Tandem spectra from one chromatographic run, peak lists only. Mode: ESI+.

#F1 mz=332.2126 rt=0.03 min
98.9846 1.00
176.9892 0.10
259.8788 0.09
260.8750 0.28
261.8568 0.05
270.2701 0.08
286.8545 0.09
303.8668 0.09
304.8645 0.28
332.2125 0.97

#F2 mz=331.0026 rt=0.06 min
98.9846 1.00
174.9923 0.05
176.9892 0.08
258.8770 0.10
268.2634 0.03
269.2668 0.20
284.8564 0.03
302.8669 0.12

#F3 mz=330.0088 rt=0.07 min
98.9846 1.00
174.9922 0.07
176.9893 0.04
258.8773 0.04
268.2635 0.67
269.2668 0.14
302.8671 0.06

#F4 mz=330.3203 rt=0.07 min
98.9846 1.00
174.9922 0.06
176.9891 0.08
258.8770 0.10
268.2634 0.30
269.2667 0.21
302.8668 0.10

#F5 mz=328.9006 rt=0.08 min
98.9846 1.00
174.9922 0.11
176.9890 0.05
256.8788 0.05
268.2634 0.44
300.8685 0.06

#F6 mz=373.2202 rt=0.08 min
73.0473 0.06
91.0579 0.21
93.0547 0.05
278.8629 0.01
285.0101 0.03
286.0103 0.02
287.0076 0.11
301.0616 0.01
357.0680 0.02
373.2200 1.00

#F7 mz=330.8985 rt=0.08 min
98.9846 1.00
174.9922 0.04
176.9890 0.08
258.8770 0.10
268.2634 0.03
269.2667 0.22
284.8558 0.04
302.8669 0.12

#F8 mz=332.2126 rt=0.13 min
98.9846 0.97
176.9890 0.10
259.8775 0.09
260.8744 0.23
270.2697 0.09
286.8531 0.07
303.8665 0.10
304.8642 0.31
320.8706 0.05
332.2126 1.00

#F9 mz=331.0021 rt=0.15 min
98.9846 1.00
174.9923 0.05
176.9892 0.08
258.8771 0.12
269.2669 0.21
284.8564 0.04
302.8669 0.13

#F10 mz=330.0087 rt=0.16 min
98.9846 1.00
174.9923 0.07
176.9891 0.05
258.8774 0.04
268.2635 0.67
269.2668 0.14
302.8672 0.05

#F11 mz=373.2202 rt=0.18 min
73.0474 0.08
91.0579 0.26
93.0547 0.06
285.0091 0.03
286.0114 0.02
287.0072 0.12
305.0177 0.02
313.1979 0.01
357.0701 0.03
373.2198 1.00

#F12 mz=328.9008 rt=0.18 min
98.9846 1.00
174.9922 0.11
176.9892 0.04
256.8786 0.04
268.2635 0.40
300.8687 0.05

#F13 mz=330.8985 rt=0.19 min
98.9846 1.00
174.9922 0.05
176.9892 0.09
258.8772 0.11
268.2633 0.04
269.2668 0.25
284.8566 0.04
302.8670 0.13

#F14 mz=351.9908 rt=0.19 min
59.0499 0.13
101.0601 1.00
102.0635 0.04
139.0157 0.24
196.9747 0.07
272.9829 0.11
274.9791 0.32
290.2460 0.03
351.9913 0.04

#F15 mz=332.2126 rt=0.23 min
98.9846 1.00
100.9888 0.05
176.9888 0.09
259.8792 0.06
260.8746 0.21
270.2700 0.12
286.8532 0.07
303.8665 0.10
304.8644 0.26
332.2125 0.90

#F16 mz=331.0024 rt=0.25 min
98.9846 1.00
174.9922 0.05
176.9892 0.08
258.8771 0.11
269.2668 0.20
284.8564 0.03
302.8670 0.13

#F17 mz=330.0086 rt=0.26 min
98.9846 1.00
174.9922 0.06
176.9891 0.05
258.8770 0.03
268.2635 0.64
269.2668 0.12
302.8672 0.04

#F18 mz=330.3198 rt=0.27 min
98.9846 1.00
174.9922 0.06
176.9891 0.08
258.8772 0.11
268.2635 0.41
269.2668 0.27
284.8563 0.04
302.8668 0.13

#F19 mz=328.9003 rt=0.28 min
98.9846 1.00
174.9922 0.10
176.9891 0.05
256.8790 0.03
268.2634 0.38
300.8686 0.05

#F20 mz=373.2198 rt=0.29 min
73.0473 0.06
91.0579 0.23
93.0547 0.04
270.9756 0.01
285.0099 0.04
286.0099 0.03
287.0067 0.12
305.0178 0.02
357.0676 0.04
373.2201 1.00

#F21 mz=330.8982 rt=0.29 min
98.9846 1.00
174.9921 0.05
176.9890 0.08
258.8770 0.11
268.2631 0.03
269.2667 0.23
284.8561 0.04
302.8669 0.12

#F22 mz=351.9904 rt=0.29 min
59.0500 0.15
101.0601 1.00
102.0636 0.05
139.0154 0.24
196.9744 0.09
272.9831 0.14
274.9785 0.40
276.8705 0.04
290.2463 0.03
351.9911 0.03

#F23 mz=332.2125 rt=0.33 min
66.9594 0.07
98.9846 0.91
176.9890 0.09
259.8787 0.09
260.8748 0.22
270.2699 0.11
286.8543 0.08
303.8674 0.08
304.8647 0.28
332.2126 1.00

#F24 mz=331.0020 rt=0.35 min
98.9846 1.00
174.9921 0.05
176.9891 0.08
258.8771 0.11
268.2634 0.03
269.2668 0.21
284.8563 0.03
302.8669 0.14

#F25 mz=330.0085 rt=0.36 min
98.9846 1.00
174.9922 0.07
176.9890 0.05
268.2634 0.60
269.2668 0.13
302.8669 0.04

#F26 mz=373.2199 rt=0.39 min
73.0475 0.09
91.0579 0.31
92.0570 0.02
93.0547 0.06
285.0089 0.05
286.0086 0.03
287.0071 0.15
305.0174 0.03
357.0687 0.03
373.2197 1.00

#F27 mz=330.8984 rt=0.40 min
98.9846 1.00
174.9922 0.05
176.9892 0.08
258.8771 0.09
268.2630 0.04
269.2668 0.22
284.8560 0.04
302.8669 0.12

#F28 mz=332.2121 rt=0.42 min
98.9846 0.91
100.9887 0.04
176.9891 0.06
259.8778 0.07
260.8747 0.25
270.2697 0.12
286.8540 0.06
303.8661 0.12
304.8642 0.29
332.2125 1.00

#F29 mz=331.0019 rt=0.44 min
98.9846 1.00
174.9922 0.05
176.9890 0.09
258.8769 0.11
269.2668 0.19
284.8560 0.04
302.8667 0.13

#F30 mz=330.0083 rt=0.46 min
98.9846 1.00
174.9922 0.07
176.9890 0.05
258.8771 0.04
268.2634 0.73
269.2666 0.15
302.8663 0.05

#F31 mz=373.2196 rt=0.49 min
73.0473 0.04
91.0579 0.23
92.0572 0.02
93.0547 0.04
270.9767 0.01
285.0089 0.04
287.0070 0.13
305.0192 0.03
357.0693 0.03
373.2199 1.00

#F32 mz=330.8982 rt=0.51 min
98.9846 1.00
174.9922 0.05
176.9890 0.07
258.8771 0.11
268.2634 0.04
269.2668 0.23
284.8565 0.04
302.8669 0.12

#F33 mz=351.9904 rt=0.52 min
59.0499 0.13
101.0601 1.00
102.0634 0.05
139.0159 0.28
196.9736 0.03
198.9719 0.04
272.9817 0.15
274.9793 0.38
290.2474 0.05
351.9903 0.10

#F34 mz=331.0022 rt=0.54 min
98.9846 1.00
174.9922 0.05
176.9891 0.08
258.8771 0.12
269.2667 0.21
284.8561 0.04
302.8669 0.14

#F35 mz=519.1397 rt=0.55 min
67.0037 0.24
91.0578 0.31
149.0444 0.18
167.0555 0.42
225.0431 0.06
281.0507 0.11
299.0616 1.00
300.0627 0.13
344.9758 0.26
359.0272 0.16

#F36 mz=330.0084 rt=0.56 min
98.9846 1.00
174.9922 0.07
176.9892 0.05
258.8770 0.04
268.2634 0.71
269.2667 0.14
302.8668 0.05

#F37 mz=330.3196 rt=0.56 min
98.9846 1.00
174.9920 0.05
176.9890 0.09
258.8771 0.09
268.2634 0.36
269.2667 0.25
284.8565 0.04
302.8669 0.13

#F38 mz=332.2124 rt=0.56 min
66.9043 0.08
98.9846 1.00
176.9883 0.09
259.8784 0.07
260.8751 0.22
270.2705 0.10
286.8544 0.06
303.8672 0.12
304.8641 0.29
332.2126 0.93

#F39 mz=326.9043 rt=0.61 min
80.9484 0.45
82.9454 0.32
96.9222 0.26
98.9846 1.00
140.0682 0.64
156.0421 0.17
169.9858 0.20
185.9615 0.65
201.9357 0.27
262.9980 0.26

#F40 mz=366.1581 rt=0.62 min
112.8960 0.09
114.8934 0.07
140.0682 0.16
156.0422 0.18
169.9859 0.17
185.9608 0.06
201.9363 0.07
249.0754 1.00
250.0768 0.07
366.1539 0.07

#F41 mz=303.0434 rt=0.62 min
80.9484 0.06
98.9194 0.03
112.8960 0.03
140.0681 1.00
141.0718 0.03
156.0420 0.51
169.9857 0.03
184.9797 0.06
185.9614 0.27
187.9577 0.04

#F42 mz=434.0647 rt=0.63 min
96.9222 0.05
112.8960 0.10
114.8934 0.04
140.0681 1.00
156.0421 0.50
169.9858 0.28
185.9604 0.17
201.9354 0.13
316.9827 0.07

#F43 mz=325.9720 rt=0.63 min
80.9484 0.17
82.9454 0.12
96.9222 0.08
98.9846 0.05
140.0682 1.00
141.0718 0.07
156.0422 0.07
162.9978 0.11
169.9858 0.11
185.9611 0.41

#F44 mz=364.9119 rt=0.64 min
96.9222 0.15
112.8960 0.37
140.0682 0.64
156.0421 0.29
169.9858 0.65
185.9605 0.32
200.9538 0.18
201.9358 1.00
217.9108 0.16
249.0755 0.29

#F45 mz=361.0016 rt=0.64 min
80.9484 0.04
96.9222 0.05
98.9195 0.03
140.0682 1.00
156.0421 0.63
169.9858 0.16
184.9798 0.03
185.9609 0.37
187.9575 0.04
214.0062 0.07

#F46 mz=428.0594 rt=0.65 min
80.9484 0.05
96.9222 0.05
112.8960 0.06
140.0682 1.00
141.0719 0.03
156.0422 0.39
164.9206 0.06
169.9859 0.12
185.9610 0.37
311.9181 0.05

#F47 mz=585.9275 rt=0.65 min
96.9222 0.05
112.8960 0.12
140.0681 1.00
156.0421 0.79
157.0457 0.05
158.0398 0.09
169.9858 0.17
185.9602 0.26
201.9353 0.24
217.9109 0.09

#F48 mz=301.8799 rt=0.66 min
80.9484 0.09
96.9222 0.09
112.8960 0.06
140.0681 0.86
156.0421 0.32
169.9857 0.42
184.9798 0.11
185.9614 1.00
218.9836 0.04
240.2320 0.11

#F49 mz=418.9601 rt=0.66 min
96.9222 0.07
112.8960 0.04
118.0864 0.06
140.0681 1.00
141.0717 0.04
156.0421 0.72
169.9857 0.23
185.9606 0.30
240.2321 0.09
301.2849 0.03

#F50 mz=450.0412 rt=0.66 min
59.0612 0.07
112.8960 0.04
140.0681 1.00
156.0421 0.50
169.9857 0.23
185.9604 0.26
187.9572 0.04
201.9352 0.06
331.9763 0.04
332.9568 0.04

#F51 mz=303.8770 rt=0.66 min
80.9484 0.05
140.0681 1.00
141.0717 0.08
156.0420 0.42
157.0458 0.03
169.9857 0.03
184.9798 0.04
185.9613 0.51
187.9576 0.08

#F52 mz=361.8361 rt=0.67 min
96.9222 0.05
98.9194 0.03
140.0681 1.00
141.0716 0.06
156.0421 0.64
157.0456 0.04
169.9858 0.14
185.9609 0.72
187.9575 0.08
214.0061 0.05

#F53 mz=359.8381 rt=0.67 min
80.9484 0.06
96.9222 0.13
112.8960 0.05
140.0681 0.72
153.9908 0.04
156.0421 0.31
169.9857 0.42
184.9797 0.05
185.9609 1.00
196.8686 0.04

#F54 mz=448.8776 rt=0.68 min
59.0612 0.09
96.9222 0.08
112.8960 0.06
140.0681 1.00
156.0421 0.42
169.9857 0.74
185.9604 0.79
201.9354 0.11
331.9763 0.09
332.9572 0.14

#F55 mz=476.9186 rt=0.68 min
96.9221 0.06
112.8960 0.04
140.0681 1.00
141.0717 0.04
156.0421 0.70
169.9857 0.16
185.9604 0.34
187.9571 0.04
257.1471 0.04
300.9875 0.04

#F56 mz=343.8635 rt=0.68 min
80.9484 0.07
96.9222 0.06
140.0681 0.86
156.0421 0.06
169.9857 1.00
180.8945 0.11
196.8687 0.06

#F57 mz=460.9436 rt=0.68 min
96.9221 0.03
112.8960 0.04
140.0681 1.00
141.0718 0.03
156.0421 0.23
169.9858 0.22
185.9607 0.04
257.1469 0.04

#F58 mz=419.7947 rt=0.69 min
96.9221 0.06
112.8959 0.04
140.0681 1.00
141.0718 0.05
156.0420 0.73
169.9857 0.37
185.9606 0.52
187.9571 0.05
257.1469 0.07
303.1396 0.05

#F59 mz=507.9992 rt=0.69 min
112.8960 0.05
140.0681 1.00
141.0719 0.03
156.0421 0.52
169.9858 0.22
185.9604 0.30
201.9351 0.08
316.9831 0.03
331.9764 0.04
332.9571 0.07

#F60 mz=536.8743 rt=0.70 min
112.8960 0.05
140.0682 1.00
141.0717 0.05
156.0421 0.70
169.9857 0.20
185.9603 0.27
201.9355 0.04
257.1471 0.09
316.9828 0.08
331.9756 0.05

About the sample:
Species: Bathymodiolus gladius
Mass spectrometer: Q Exactive
Preparation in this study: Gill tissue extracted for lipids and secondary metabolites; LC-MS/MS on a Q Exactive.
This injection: material: gill tissue
Dataset: Bathymodiolus comp
Tags: metabolomics
